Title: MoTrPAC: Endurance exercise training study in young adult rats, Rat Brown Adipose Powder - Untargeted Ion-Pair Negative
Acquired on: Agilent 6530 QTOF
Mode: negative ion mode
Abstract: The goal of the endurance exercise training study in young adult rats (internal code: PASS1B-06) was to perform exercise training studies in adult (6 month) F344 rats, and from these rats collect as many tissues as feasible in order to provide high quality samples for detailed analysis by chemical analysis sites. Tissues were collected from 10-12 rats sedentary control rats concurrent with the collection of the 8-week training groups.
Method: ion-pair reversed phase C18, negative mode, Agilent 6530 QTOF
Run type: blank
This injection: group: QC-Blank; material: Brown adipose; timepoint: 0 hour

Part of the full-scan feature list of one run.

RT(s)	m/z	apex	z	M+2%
859	1042.003	3.3e3	-	-
859	1054.006	3.2e3	-	-
859	1018.006	3.0e3	-	-
859	1036.993	2.9e3	-	-
859	1006.990	2.8e3	-	-
859	925.995	2.8e3	-	-
859	918.985	2.4e3	-	-
859	962.003	2.3e3	-	-
859	929.992	2.2e3	1	103
859	541.371	1.8e3	-	-
859	926.985	1.6e3	-	-
860	1070.002	3.7e3	-	-
860	1088.004	3.7e3	-	-
860	1140.007	3.6e3	-	-
860	954.002	3.5e3	-	-
860	1196.013	3.5e3	-	-
860	1144.011	3.4e3	-	-
860	995.987	3.4e3	-	-
860	1126.006	3.4e3	-	-
860	1128.011	3.3e3	1	-
860	1056.004	3.2e3	-	-
860	1194.020	3.2e3	-	-
860	941.996	2.5e3	-	-
860	574.282	1.8e3	-	-
860	358.182	1.6e3	-	-
861	1196.998	3.7e3	1	-
861	1020.000	3.5e3	-	-
861	1178.011	3.2e3	-	-
861	1001.998	3.1e3	-	-
861	965.995	2.5e3	-	-
861	921.998	1.9e3	-	-
862	1164.012	3.9e3	-	-
862	1118.010	3.6e3	-	-
862	1078.000	3.6e3	-	-
862	1180.009	3.6e3	-	-
862	1174.008	3.4e3	-	-
862	1122.009	3.3e3	-	-
862	951.996	2.9e3	-	-
862	940.001	2.7e3	-	-
862	468.265	2.4e3	-	-
862	947.997	2.4e3	-	-
862	586.304	2.1e3	-	-
862	161.907	2.1e3	-	-
862	901.993	2.1e3	-	-
862	811.980	1.8e3	-	-
862	894.986	1.6e3	-	-
863	1116.007	3.6e3	-	-
863	1098.007	3.6e3	-	-
863	307.146	3.5e3	-	-
863	1154.006	3.5e3	-	-
863	1050.002	3.4e3	-	-
863	1142.009	3.3e3	-	-
863	1170.007	3.3e3	-	-
863	1148.009	3.2e3	-	-
863	1114.006	3.1e3	-	-
863	1005.998	3.1e3	-	-
863	1118.001	3.0e3	-	-
863	605.033	3.0e3	-	-
863	975.996	3.0e3	-	-
863	944.987	2.6e3	1	-
863	949.992	2.5e3	-	-
863	774.981	2.3e3	-	-
863	498.274	2.1e3	-	-
863	940.993	2.0e3	-	-
863	912.984	1.9e3	-	-
863	632.248	1.9e3	-	-
863	881.988	1.8e3	-	-
864	1104.006	3.9e3	-	-
864	1086.007	3.7e3	-	-
864	1068.004	3.5e3	-	-
864	1048.004	3.5e3	-	-
864	1046.001	3.5e3	-	-
864	1080.010	3.5e3	-	-
864	1108.992	3.4e3	-	-
864	1132.012	3.4e3	-	-
864	1096.006	3.4e3	-	-
864	1152.010	3.3e3	-	-
864	1184.010	3.3e3	-	-
864	807.990	3.3e3	-	-
864	1182.018	3.2e3	-	-
864	1009.999	3.2e3	-	-
864	1172.009	3.2e3	-	-
864	1186.013	3.1e3	-	-
864	972.001	2.9e3	-	-
864	959.996	2.9e3	-	-
864	917.985	2.2e3	-	-
865	1102.004	4.3e3	-	-
865	1158.008	3.9e3	-	-
865	1190.013	3.7e3	-	-
865	1044.003	3.7e3	-	-
865	1162.006	3.7e3	-	-
865	1092.008	3.5e3	-	-
865	1192.012	3.4e3	-	-
865	1066.004	3.4e3	-	-
865	1080.000	3.4e3	1	105
865	1008.001	3.3e3	-	-
865	987.996	3.2e3	-	-
865	1146.012	3.2e3	-	-
865	1058.003	3.0e3	1	-
865	969.998	3.0e3	-	-
865	989.999	2.9e3	-	-
865	991.998	2.8e3	-	-
865	1017.999	2.7e3	-	-
865	937.989	2.7e3	-	-
865	963.996	2.7e3	-	-
865	967.996	2.7e3	-	-
865	250.135	2.6e3	-	-
865	1022.983	2.3e3	-	-
865	352.229	2.2e3	-	-
865	397.122	2.1e3	-	-
865	948.994	2.0e3	-	-
865	493.313	1.6e3	-	-
866	1076.006	3.7e3	-	-
866	1176.011	3.5e3	-	-
866	1170.013	3.4e3	-	-
866	1016.002	3.3e3	-	-
866	1188.010	3.2e3	-	-
866	998.002	3.1e3	-	-
866	973.998	3.0e3	-	-
866	1146.988	2.9e3	-	-
866	1062.962	2.8e3	-	-
866	911.985	2.4e3	-	-
866	556.264	2.2e3	-	-
866	1188.158	2.2e3	1	-
866	897.989	2.1e3	-	-
866	887.986	1.9e3	-	-
866	512.286	1.8e3	-	-
866	873.988	1.5e3	-	-
867	544.260	4.3e3	-	-
867	1052.005	3.8e3	-	-
867	1106.006	3.5e3	-	-
867	1136.008	3.3e3	-	-
867	1022.002	3.0e3	-	-
867	913.993	2.5e3	-	-
867	551.298	2.0e3	-	-
867	899.990	1.9e3	-	-
867	890.001	1.7e3	-	-
868	1110.008	3.9e3	-	-
868	379.142	3.9e3	-	-
868	1124.004	3.8e3	-	-
868	1012.001	2.8e3	-	-
868	995.986	2.8e3	-	-
868	943.992	2.7e3	-	-
868	955.996	2.6e3	-	-
868	808.988	2.6e3	-	-
868	1087.003	2.4e3	-	-
868	935.993	2.2e3	-	-
868	978.965	2.1e3	-	-
868	1103.183	2.0e3	-	-
868	796.492	1.9e3	-	-
868	903.994	1.8e3	-	-
868	879.987	1.8e3	-	-
868	413.359	1.6e3	-	-
869	1061.991	3.6e3	-	-
869	1013.998	3.2e3	-	-
869	352.234	2.0e3	-	-
870	283.252	3.9e3	-	-
870	1000.003	2.7e3	-	-
870	957.999	2.7e3	-	-
870	570.313	2.4e3	1	-
870	1038.999	2.2e3	-	-
870	1155.010	1.8e3	-	-
870	545.261	1.6e3	-	-
870	1156.771	1.5e3	-	-
871	915.994	2.4e3	-	-
871	1056.159	1.5e3	-	-
872	291.187	4.1e3	-	-
872	494.315	4.0e3	1	-
872	1084.003	3.3e3	-	-
872	1146.004	3.2e3	-	-
872	910.975	2.1e3	-	-
872	935.986	1.6e3	-	-
873	1130.009	3.4e3	-	-
873	295.218	1.9e3	-	-
873	632.259	1.9e3	-	-
874	402.282	2.7e3	-	-
874	896.969	1.8e3	-	-
874	947.006	1.7e3	-	-
875	1064.007	2.3e3	1	-
875	131.940	2.0e3	-	-
875	1177.003	1.8e3	-	-
876	494.279	4.1e3	-	-
876	1097.995	2.7e3	-	-
876	995.003	1.5e3	-	-
877	978.007	2.1e3	-	-
878	279.156	3.5e3	-	-
878	810.572	2.8e3	1	-
878	992.969	2.1e3	-	-
878	62.985	2.0e3	-	-
878	297.234	2.0e3	-	-
878	609.309	1.9e3	-	-
879	505.331	3.2e3	-	-
879	348.327	1.8e3	-	-
879	716.267	1.7e3	-	-
879	1051.003	1.5e3	-	-
880	283.256	4.1e3	1	-
880	554.436	3.0e3	-	-
880	1020.005	2.0e3	-	-
880	801.240	1.9e3	-	-
881	280.148	4.0e3	-	-
881	1117.999	2.3e3	1	-
881	731.601	1.7e3	-	-
881	432.294	1.5e3	-	-
882	1064.430	4.1e3	1	-
882	979.457	3.4e3	1	48
882	752.474	3.1e3	-	-
882	1149.406	2.6e3	1	48
882	565.316	2.5e3	-	-
882	255.225	2.4e3	-	-
882	607.362	2.2e3	-	-
882	1198.017	1.9e3	-	-
882	390.300	1.9e3	-	-
882	411.082	1.8e3	-	-
883	822.013	4.5e3	1	-
883	374.154	2.7e3	-	-
883	551.304	1.9e3	-	-
883	822.584	1.8e3	1	-
883	324.164	1.7e3	-	-
883	475.317	1.5e3	-	-
883	573.339	1.5e3	-	-
884	1076.952	3.4e3	-	-
884	554.285	2.2e3	-	-
884	1126.020	1.8e3	-	-
884	637.343	1.5e3	-	-
886	1156.028	1.9e3	-	-
887	894.946	3.7e3	-	-
887	1190.037	2.0e3	-	-
887	1140.028	1.8e3	1	-
887	1039.020	1.7e3	1	-
887	1124.016	1.7e3	-	-
887	646.325	1.7e3	-	-
887	1088.017	1.6e3	-	-
887	1178.029	1.6e3	-	-
887	1188.030	1.6e3	-	-
887	1026.021	1.5e3	-	-
887	1168.027	1.5e3	-	-
888	637.063	2.4e3	-	-
888	554.301	2.3e3	1	-
888	892.002	1.7e3	1	-
888	1194.029	1.7e3	-	-
888	472.340	1.6e3	-	-
888	1024.012	1.6e3	-	-
888	1198.035	1.5e3	-	-
889	62.991	2.1e3	-	-
889	402.261	2.0e3	-	-
889	398.145	1.7e3	-	-
889	554.455	1.6e3	-	-
889	826.014	1.6e3	-	-
889	1062.004	1.6e3	-	-
889	1164.027	1.5e3	1	-
890	1175.992	1.8e3	-	-
891	1006.010	3.1e3	-	-
891	744.321	2.9e3	1	-
891	637.360	2.7e3	1	-
891	999.253	2.2e3	-	-
891	1084.230	1.9e3	1	-
891	299.154	1.7e3	-	-
891	1169.205	1.7e3	1	-
892	585.255	3.7e3	-	-
892	829.297	3.0e3	1	-
892	557.384	3.0e3	-	-
892	388.181	2.1e3	-	-
892	670.233	1.6e3	-	-
892	565.333	1.6e3	-	-
893	415.354	2.5e3	-	-
893	868.565	1.7e3	-	-
893	335.191	1.6e3	-	-
893	1182.031	1.5e3	-	-
894	1090.990	2.8e3	-	-
894	914.275	2.6e3	-	-
895	367.216	2.4e3	-	-
895	467.310	2.2e3	-	-
895	579.347	1.7e3	1	-
896	1183.223	4.2e3	1	31
896	435.210	2.6e3	-	-
896	852.586	2.4e3	1	-
896	1007.009	2.0e3	-	-
896	297.244	1.9e3	-	-
896	767.370	1.6e3	-	-
897	944.942	3.1e3	-	-
897	659.343	3.1e3	1	-
897	592.394	1.5e3	-	-
897	701.359	1.5e3	-	-
898	1131.258	1.9e3	-	-
898	353.214	1.6e3	-	-
899	605.321	2.4e3	-	-
899	411.242	1.6e3	-	-
899	457.401	1.6e3	-	-
900	787.391	3.0e3	-	-
900	299.156	1.6e3	-	-
901	558.303	2.0e3	-	-
901	781.423	1.8e3	-	-
901	213.186	1.6e3	-	-
902	715.380	4.2e3	1	-
902	713.370	2.3e3	-	-
902	726.420	2.2e3	-	-
902	712.403	1.6e3	-	-
902	1019.230	1.5e3	-	-
902	578.349	1.5e3	-	-
903	727.381	4.6e3	1	-
903	594.342	3.7e3	1	-
903	581.322	3.5e3	1	-
903	764.297	1.8e3	-	-
903	934.254	1.7e3	-	-
903	724.404	1.7e3	-	-
903	849.274	1.5e3	-	-
904	756.332	4.1e3	1	-
904	604.409	3.7e3	-	-
904	742.315	3.6e3	-	-
904	349.206	3.3e3	-	-
904	948.267	3.1e3	-	-
904	863.290	2.1e3	1	-
904	1033.247	2.0e3	-	-
905	698.288	2.9e3	1	-
905	126.989	2.6e3	-	-
905	778.313	2.4e3	-	-
905	711.384	2.2e3	-	-
905	693.334	1.7e3	-	-
905	757.422	1.6e3	-	-
906	526.459	1.6e3	-	-
907	755.410	3.3e3	1	-
907	685.370	2.0e3	-	-
907	680.114	1.9e3	1	-
908	595.136	2.0e3	-	-
908	508.224	1.9e3	-	-
909	699.382	3.1e3	-	-
909	697.369	2.5e3	-	-
909	636.382	1.7e3	-	-
910	457.401	3.8e3	-	-
910	1103.998	3.7e3	1	38
911	1019.020	3.6e3	-	-
911	1188.977	3.3e3	1	-
912	934.043	4.3e3	1	-
912	131.945	1.6e3	-	-
912	368.238	1.5e3	-	-
913	367.232	3.5e3	-	-
913	640.383	1.9e3	-	-
914	643.357	4.3e3	1	-
914	629.342	2.8e3	1	-
914	928.300	2.7e3	1	-
914	843.322	2.5e3	1	-
914	798.333	2.1e3	-	-
914	357.311	2.1e3	-	-
914	735.334	1.6e3	-	-
915	425.258	4.0e3	1	-
915	758.347	3.8e3	-	-
915	699.338	3.5e3	-	-
915	566.501	2.4e3	1	-
915	1027.295	2.0e3	-	-
915	1013.277	1.9e3	-	-
915	1112.270	1.7e3	-	-
915	506.293	1.7e3	-	-
915	856.371	1.6e3	-	-
915	148.971	1.6e3	-	-
915	563.274	1.5e3	-	-
915	905.289	1.5e3	-	-
916	684.408	4.5e3	1	-
916	583.337	4.4e3	-	-
916	481.332	4.3e3	-	-
916	942.318	2.8e3	-	-
916	469.285	2.7e3	-	-
916	769.381	2.5e3	-	-
916	526.459	2.3e3	-	-
916	857.343	2.0e3	-	-
916	580.361	1.7e3	-	-
917	655.359	1.9e3	1	-
917	652.387	1.9e3	-	-
918	277.217	2.1e3	-	-
918	743.413	1.7e3	-	-
919	528.474	4.0e3	1	-
919	452.278	3.7e3	1	-
919	741.390	2.2e3	-	-
919	664.418	1.8e3	-	-
919	806.499	1.5e3	-	-
920	309.205	2.1e3	-	-
920	639.326	2.1e3	-	-
921	715.414	2.4e3	1	-
921	550.335	1.8e3	-	-
921	599.477	1.8e3	-	-
921	98.956	1.7e3	-	-
922	381.247	4.3e3	1	-
922	351.221	3.2e3	-	-
922	669.373	1.7e3	1	-
923	683.389	3.0e3	-	-
923	353.217	2.1e3	-	-
923	572.315	2.1e3	-	-
923	680.413	1.5e3	-	-
924	363.222	2.9e3	-	-
924	485.281	1.8e3	-	-
924	769.422	1.6e3	-	-
925	685.360	3.6e3	1	-
925	478.294	3.5e3	-	-
926	580.363	3.1e3	1	-
926	923.247	2.0e3	-	-
926	838.268	1.9e3	1	-
926	668.316	1.8e3	-	-
926	468.283	1.6e3	-	-
927	715.371	3.9e3	-	-
927	699.418	3.0e3	-	-
927	814.363	1.9e3	-	-
